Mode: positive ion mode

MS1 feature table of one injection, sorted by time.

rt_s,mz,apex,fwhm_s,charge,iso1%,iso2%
290,111.987,1.9e1,8,-,-,-
290,143.960,1.1e1,7,-,-,-
290,758.029,2.8e1,3,3,103,-
291,165.058,2.4e1,4,-,-,-
291,833.217,2.4e1,3,-,-,-
291,854.138,5.2e1,3,-,-,-
291,679.097,2.4e1,3,-,-,-
291,195.066,1.9e1,2,-,-,-
291,744.933,1.8e1,4,-,-,-
291,428.573,1.0e1,5,-,-,-
292,805.708,2.4e1,3,-,-,-
292,1625.361,2.2e1,3,-,-,-
292,429.064,1.8e1,4,-,-,-
292,813.175,1.7e1,3,-,-,-
292,798.165,3.3e1,4,-,-,-
292,782.659,3.3e1,3,2,71,-
292,1511.419,2.9e1,3,-,-,-
293,1541.433,3.9e1,3,1,75,-
293,824.625,2.1e1,5,-,-,-
293,413.569,1.4e1,4,-,-,-
293,405.074,1.1e1,3,-,-,-
293,649.083,4.2e1,3,-,-,-
293,648.082,4.1e1,5,-,-,-
293,595.171,3.4e1,14,-,-,-
293,1563.399,2.1e1,5,-,-,-
293,769.206,1.6e1,4,-,-,-
293,870.127,1.5e1,3,-,-,-
293,1209.724,9.1e0,3,-,-,-
294,596.164,1.3e1,5,-,-,-
295,347.079,5.2e1,3,-,-,-
295,509.131,3.9e1,3,-,-,-
295,145.932,1.3e1,4,-,-,-
295,463.123,1.2e1,7,-,-,-
296,851.252,9.1e0,3,-,-,-
296,169.978,1.5e1,5,-,-,-
297,186.962,3.7e1,7,-,-,-
297,625.169,1.0e1,3,-,-,-
297,154.993,1.5e1,4,-,-,-
298,567.167,2.4e1,3,-,-,-
298,579.169,2.3e1,2,-,-,-
